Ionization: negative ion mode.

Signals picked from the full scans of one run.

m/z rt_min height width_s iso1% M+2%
177.850 10.54 6.1e0 4 - -
123.908 10.55 7.1e0 4 - -
169.895 10.55 6.1e0 6 - -
168.836 10.55 6.1e0 3 - -
162.838 10.56 1.7e1 11 - -
190.930 10.56 7.2e0 5 - -
721.360 10.57 2.2e1 14 - -
174.875 10.58 1.5e1 11 - -
101.934 10.58 6.4e0 2 - -
170.832 10.59 1.2e1 6 - -
272.797 10.59 1.1e1 5 - -
263.866 10.59 6.1e0 3 - -
125.872 10.60 2.1e1 7 - -
101.941 10.62 1.1e1 5 - -
171.929 10.62 5.3e0 6 - -
181.843 10.62 5.1e0 4 - -
162.988 10.63 8.5e0 3 - -
249.164 10.64 1.3e1 3 - -
141.866 10.64 9.1e0 8 - -
158.939 10.64 3.0e0 6 - -
134.895 10.65 2.3e1 6 - -
418.970 10.65 1.3e1 7 - -
195.811 10.66 1.3e1 6 - -
199.810 10.66 1.1e1 4 - -
135.906 10.66 1.1e1 5 - -
161.861 10.66 9.1e0 6 - -
118.992 10.66 8.1e0 8 - -
129.865 10.66 2.1e0 4 - -
100.933 10.66 4.6e1 30 - -
123.901 10.68 9.6e0 8 - -
146.943 10.70 1.0e1 5 - -
144.924 10.71 1.3e1 4 - -
178.981 10.71 1.2e1 5 - -
199.798 10.71 8.1e0 6 - -
127.874 10.72 2.9e1 8 - -
160.845 10.72 1.7e1 7 - -
103.921 10.72 1.3e1 11 - -
170.835 10.72 1.2e1 10 - -
112.984 10.73 5.1e0 5 - -
125.929 10.76 2.5e1 24 - -
197.812 10.76 1.3e1 7 - -
118.929 10.76 1.2e1 9 - -
187.850 10.76 1.0e1 9 - -
159.872 10.77 1.4e1 4 - -
134.988 10.77 8.7e0 7 - -
485.280 10.77 7.1e0 4 - -
183.014 10.78 1.4e1 7 - -
144.921 10.78 1.3e1 4 - -
123.899 10.78 9.4e0 3 - -
176.830 10.78 3.0e0 5 - -
137.009 10.79 3.4e1 29 - -
102.947 10.79 2.9e1 7 - -
118.996 10.79 6.1e0 4 - -
265.154 10.80 1.7e1 4 - -
207.843 10.81 1.2e1 5 - -
129.872 10.81 9.2e0 7 - -
189.863 10.82 1.1e1 4 - -
262.860 10.82 9.1e0 10 - -
113.931 10.83 4.1e0 4 - -
162.984 10.84 1.7e1 10 - -
199.804 10.84 1.1e1 4 - -
146.941 10.85 1.7e1 6 - -
164.839 10.85 9.1e0 3 - -
144.923 10.86 1.4e1 11 - -
127.870 10.87 1.9e1 5 - -
134.897 10.88 2.8e1 14 - -
112.980 10.88 9.1e0 4 - -
128.929 10.88 8.1e0 5 - -
128.881 10.88 5.1e0 4 - -
187.981 10.90 5.1e0 5 - -
297.160 10.91 1.0e1 3 - -
178.978 10.92 9.1e0 5 - -
152.895 10.93 5.3e0 5 - -
273.790 10.93 4.1e0 5 - -
113.925 10.94 5.1e0 8 - -
134.895 10.95 3.1e1 9 - -
125.875 10.96 3.6e1 22 - -
102.950 10.96 2.7e1 17 - -
127.875 10.96 2.1e1 7 - -
170.838 10.96 1.7e1 4 - -
173.869 10.98 2.1e1 11 - -
218.873 10.98 1.1e1 7 - -
112.983 10.98 6.5e0 7 - -
190.927 10.98 1.0e1 3 - -
143.867 10.98 4.1e0 3 - -
199.854 10.99 1.6e1 9 - -
485.279 10.99 1.0e1 6 - -
201.853 10.99 5.1e0 7 - -
203.851 11.00 3.0e0 4 - -
172.872 11.01 1.6e1 3 - -
146.940 11.01 1.3e1 5 - -
134.987 11.01 8.1e0 4 - -
113.931 11.01 7.1e0 4 - -
144.932 11.02 1.0e1 3 - -
103.921 11.04 9.2e0 6 - -
114.939 11.06 1.9e1 4 - -
135.896 11.06 9.1e0 4 - -
101.944 11.06 7.1e0 6 - -
144.921 11.07 2.1e1 3 - -
197.814 11.08 2.3e1 5 - -
141.871 11.09 9.1e0 7 - -
123.899 11.09 6.1e0 5 - -
126.885 11.09 3.0e0 4 - -
160.841 11.09 1.5e1 6 - -
206.979 11.09 1.5e1 6 - -
297.162 11.10 1.0e1 5 - -
117.928 11.11 3.6e1 17 - -
199.867 11.11 1.6e1 4 - -
127.872 11.12 1.9e1 5 - -
113.927 11.12 8.3e0 6 - -
118.990 11.12 6.1e0 3 - -
126.885 11.12 3.0e0 4 - -
136.896 11.13 1.6e1 4 - -
201.859 11.13 7.8e0 7 - -
112.984 11.14 8.1e0 7 - -
134.983 11.15 9.1e0 7 - -
179.845 11.15 4.1e0 7 - -
132.906 11.15 5.1e0 4 - -
174.868 11.17 1.5e1 6 - -
122.895 11.17 7.1e0 6 - -
339.210 11.18 8.1e0 3 - -
199.804 11.18 6.6e0 6 - -
134.896 11.19 3.1e1 9 - -
173.869 11.19 1.6e1 3 - -
172.872 11.19 1.1e1 4 - -
199.854 11.20 1.9e1 6 - -
272.791 11.20 1.4e1 7 - -
174.824 11.20 9.1e0 2 - -
102.948 11.21 2.9e1 9 - -
168.843 11.21 7.1e0 4 - -
127.870 11.23 2.1e1 7 - -
172.835 11.23 1.0e1 6 - -
227.792 11.23 3.0e0 4 - -
183.850 11.23 3.0e0 4 - -
173.876 11.24 1.5e1 4 - -
162.983 11.25 1.5e1 4 - -
206.974 11.25 1.5e1 3 - -
118.923 11.25 8.7e0 7 - -
114.934 11.26 1.8e1 4 - -
206.821 11.26 5.1e0 6 - -
162.844 11.27 2.0e1 6 - -
170.834 11.27 1.2e1 11 - -
207.830 11.27 1.0e1 5 - -
134.987 11.28 1.2e1 4 - -
125.875 11.30 3.6e1 32 - -
270.867 11.30 4.1e0 4 - -
118.990 11.31 9.5e0 7 - -
206.973 11.31 1.3e1 4 - -
199.803 11.31 7.2e0 6 - -
174.867 11.36 1.5e1 4 - -
178.980 11.36 1.2e1 3 - -
183.014 11.37 1.5e1 13 - -
103.919 11.37 1.1e1 5 - -
112.988 11.37 7.1e0 4 - -
197.860 11.37 6.1e0 4 - -
134.991 11.38 1.0e1 5 - -
791.501 11.38 3.0e0 4 - -
100.932 11.39 4.6e1 33 - -
162.838 11.39 2.0e1 6 - -
163.848 11.39 9.2e0 6 - -
125.929 11.41 2.2e1 21 - -
118.993 11.41 8.1e0 5 - -
137.896 11.42 4.1e0 4 - -
103.923 11.42 1.3e1 4 - -
145.929 11.42 1.3e1 6 - -
190.923 11.42 7.1e0 4 - -
200.851 11.42 6.1e0 4 - -
102.949 11.43 2.5e1 10 - -
127.871 11.43 2.1e1 7 - -
113.923 11.43 5.1e0 4 - -
162.980 11.44 1.0e1 4 - -
187.852 11.44 8.1e0 5 - -
122.894 11.44 8.0e0 7 - -
129.870 11.44 5.1e0 5 - -
117.928 11.45 3.5e1 30 - -
137.010 11.45 2.8e1 30 - -
125.930 11.47 2.0e1 3 - -
101.935 11.47 1.3e1 11 - -
179.839 11.47 7.1e0 4 - -
205.838 11.47 5.8e0 5 - -
102.946 11.48 2.3e1 4 - -
135.896 11.48 6.1e0 3 - -
129.935 11.48 6.1e0 4 - -
157.863 11.48 5.1e0 4 - -
174.871 11.49 1.3e1 5 - -
485.289 11.49 1.2e1 9 - -
141.864 11.49 8.1e0 10 - -
143.986 11.49 5.0e0 4 - -
144.922 11.50 1.8e1 4 - -
197.856 11.50 7.1e0 3 - -
405.269 11.51 1.4e1 5 - -
170.835 11.52 2.1e1 4 - -
118.928 11.52 1.3e1 8 - -
159.875 11.53 1.3e1 4 - -
171.891 11.53 5.1e0 5 - -
136.898 11.54 2.1e1 7 - -
266.137 11.54 3.0e0 5 - -
206.976 11.55 1.4e1 7 - -
163.868 11.55 8.7e0 4 - -
134.895 11.56 3.3e1 19 - -
114.932 11.56 1.3e1 6 - -
160.846 11.57 2.1e1 7 - -
174.830 11.57 5.1e0 5 - -
297.151 11.58 1.5e1 8 - -
135.902 11.59 9.1e0 3 - -
122.896 11.59 7.1e0 4 - -
137.008 11.59 2.6e1 7 - -
311.175 11.59 9.1e0 3 - -
183.013 11.60 1.0e1 4 - -
209.841 11.60 8.9e0 3 - -
127.876 11.61 2.0e1 4 - -
159.867 11.61 1.1e1 4 - -
101.943 11.61 9.5e0 9 - -
136.894 11.62 1.6e1 6 - -
172.867 11.62 1.3e1 3 - -
123.908 11.62 7.0e0 5 - -
146.940 11.63 1.5e1 4 - -
265.149 11.64 3.7e1 23 - -
155.862 11.64 7.1e0 4 - -
183.019 11.64 1.1e1 4 - -
145.934 11.64 1.1e1 16 - -
179.851 11.65 7.1e0 4 - -
127.872 11.66 1.7e1 7 - -
187.976 11.66 6.1e0 6 - -
195.811 11.67 1.6e1 6 - -
103.920 11.67 1.3e1 13 - -
207.837 11.67 1.2e1 3 - -
325.201 11.67 6.1e0 3 - -
485.275 11.68 1.4e1 5 - -
206.973 11.68 1.0e1 7 - -
200.853 11.68 1.0e1 3 - -
135.897 11.69 7.3e0 6 - -
125.875 11.70 2.5e1 5 - -
160.842 11.70 1.8e1 5 - -
174.871 11.70 1.6e1 6 - -
122.890 11.70 9.1e0 4 - -
113.921 11.70 6.1e0 4 - -
170.869 11.70 4.1e0 4 - -
197.809 11.71 1.9e1 6 - -
159.870 11.71 1.1e1 5 - -
653.382 11.71 8.1e0 3 - -
187.855 11.71 7.1e0 4 - -
184.862 11.71 6.1e0 4 - -
162.843 11.72 2.2e1 12 - -
141.872 11.72 7.9e0 8 - -
205.841 11.72 7.3e0 3 - -
170.835 11.74 1.6e1 5 - -
134.991 11.74 7.5e0 2 - -
117.931 11.75 3.1e1 4 - -
125.879 11.75 2.5e1 3 - -
172.835 11.75 1.2e1 8 - -
102.948 11.75 2.4e1 14 - -
311.173 11.76 1.6e1 7 - -
118.992 11.76 6.1e0 3 - -
216.857 11.78 1.5e1 5 - -
114.937 11.78 1.4e1 9 - -
101.933 11.78 1.1e1 3 - -
792.431 11.78 4.1e0 4 - -
125.875 11.79 2.9e1 34 - -
137.007 11.79 2.1e1 6 - -
118.932 11.79 1.2e1 5 - -
199.800 11.79 1.1e1 5 - -
125.937 11.79 7.6e0 4 - -
134.987 11.79 7.1e0 4 - -
126.934 11.79 5.1e0 5 - -
206.972 11.80 1.5e1 5 - -
195.814 11.80 1.4e1 17 - -
160.844 11.81 1.8e1 12 - -
144.925 11.81 1.8e1 10 - -
177.847 11.81 7.1e0 4 - -
122.890 11.81 5.1e0 4 - -
117.927 11.81 3.4e1 32 - -
174.871 11.81 1.1e1 5 - -
199.852 11.82 1.9e1 6 - -
168.840 11.83 1.2e1 12 - -
112.981 11.83 4.5e0 4 - -
137.010 11.85 2.7e1 17 - -
200.861 11.85 1.0e1 5 - -
145.927 11.86 9.1e0 5 - -
146.940 11.86 1.4e1 4 - -
339.213 11.86 6.7e0 3 - -
125.929 11.88 2.5e1 6 - -
162.836 11.89 2.0e1 4 - -
172.829 11.90 1.1e1 4 - -
218.860 11.90 7.2e0 4 - -
197.806 11.91 2.1e1 7 - -
216.858 11.91 1.2e1 6 - -
199.805 11.91 1.1e1 5 - -
151.878 11.91 7.1e0 5 - -
270.868 11.91 7.1e0 4 - -
122.898 11.91 6.8e0 7 - -
113.930 11.92 7.1e0 4 - -
654.379 11.92 1.0e1 4 - -
134.983 11.92 8.1e0 4 - -
114.932 11.93 1.7e1 8 - -
206.977 11.94 1.7e1 14 - -
123.907 11.94 7.9e0 4 - -
177.859 11.96 5.1e0 4 - -
199.855 11.97 1.8e1 10 - -
134.988 11.97 1.1e1 2 - -
168.838 11.97 1.1e1 4 - -
143.864 11.98 1.0e1 5 - -
791.453 11.98 7.1e0 3 - -
127.871 12.00 2.0e1 6 - -
118.931 12.00 1.7e1 3 - -
208.832 12.00 8.1e0 4 - -
485.279 12.01 1.9e1 6 - -
164.839 12.01 1.1e1 3 - -
134.893 12.02 3.3e1 13 - -
195.816 12.02 1.6e1 4 - -
820.456 12.02 1.5e1 7 - -
157.861 12.03 3.0e0 3 - -
160.844 12.04 2.3e1 12 - -
170.836 12.05 1.6e1 8 - -
216.854 12.05 1.3e1 5 - -
100.935 12.06 4.1e1 5 - -
172.863 12.06 1.5e1 4 - -
103.919 12.06 1.0e1 2 - -
118.988 12.06 5.1e0 5 - -
137.893 12.06 4.1e0 5 - -
144.921 12.08 1.7e1 14 - -
153.875 12.08 1.0e1 7 - -
151.877 12.08 8.9e0 3 - -
167.862 12.08 4.1e0 5 - -
174.870 12.09 1.3e1 5 - -
206.830 12.09 9.1e0 5 - -
125.929 12.12 2.0e1 8 - -
101.930 12.12 1.0e1 3 - -
476.184 12.13 5.1e0 4 - -
134.896 12.14 3.9e1 14 - -
127.928 12.14 6.8e0 4 - -
114.938 12.14 1.9e1 2 - -
127.871 12.14 1.6e1 3 - -
118.932 12.14 1.6e1 4 - -
325.169 12.14 4.1e0 6 - -
142.937 12.15 5.1e0 4 - -
819.448 12.16 2.6e1 11 - -
485.292 12.16 1.8e1 5 - -
173.872 12.16 1.3e1 12 - -
118.988 12.16 8.1e0 3 - -
270.864 12.16 8.1e0 6 - -
138.875 12.16 7.1e0 3 - -
175.866 12.16 3.0e0 4 - -
113.930 12.17 7.1e0 7 - -
201.851 12.19 5.8e0 5 - -
125.928 12.19 2.4e1 3 - -
172.834 12.19 1.3e1 5 - -
265.156 12.19 1.0e1 3 - -
143.864 12.19 5.1e0 4 - -
134.893 12.21 4.0e1 5 - -
273.787 12.21 6.1e0 6 - -
272.789 12.22 1.3e1 5 - -
153.878 12.22 7.6e0 5 - -
103.921 12.23 7.1e0 3 - -
171.870 12.23 5.1e0 8 - -
177.854 12.23 4.1e0 5 - -
118.998 12.24 6.1e0 3 - -
820.458 12.25 1.8e1 10 - -
168.832 12.25 1.0e1 2 - -
184.858 12.25 4.1e0 4 - -
183.019 12.27 1.2e1 8 - -
172.878 12.27 6.1e0 3 - -
127.872 12.28 1.6e1 3 - -
270.864 12.28 5.2e0 4 - -
125.931 12.29 2.1e1 4 - -
197.806 12.29 1.4e1 7 - -
128.928 12.29 9.1e0 7 - -
137.009 12.30 3.7e1 8 - -
162.841 12.30 1.9e1 20 - -
170.836 12.30 1.7e1 12 - -
168.838 12.30 1.1e1 6 - -
102.947 12.31 2.6e1 10 - -
114.937 12.31 1.6e1 6 - -
142.941 12.31 4.1e0 4 - -
199.853 12.32 2.1e1 10 - -
178.975 12.32 9.1e0 6 - -
265.147 12.33 9.1e0 4 - -
199.804 12.34 8.1e0 6 - -
134.989 12.34 7.1e0 16 - -
113.921 12.34 4.2e0 4 - -
485.280 12.35 1.9e1 6 - -
146.946 12.35 1.4e1 4 - -
112.984 12.35 1.1e1 7 - -
188.858 12.35 6.9e0 4 - -
144.921 12.35 1.6e1 2 - -
103.924 12.35 9.1e0 3 - -
172.868 12.36 1.5e1 5 - -
486.297 12.37 9.1e0 5 - -
125.873 12.38 1.9e1 9 - -
168.846 12.38 1.2e1 4 - -
145.924 12.39 9.9e0 6 - -
160.840 12.40 1.2e1 3 - -
186.876 12.40 1.0e1 5 - -
339.205 12.40 4.1e0 4 - -
819.452 12.41 2.9e1 9 - -
172.864 12.41 1.3e1 6 - -
262.862 12.42 5.1e0 4 - -
170.835 12.43 1.7e1 7 - -
401.799 12.44 4.4e0 4 - -
195.819 12.45 1.5e1 5 - -
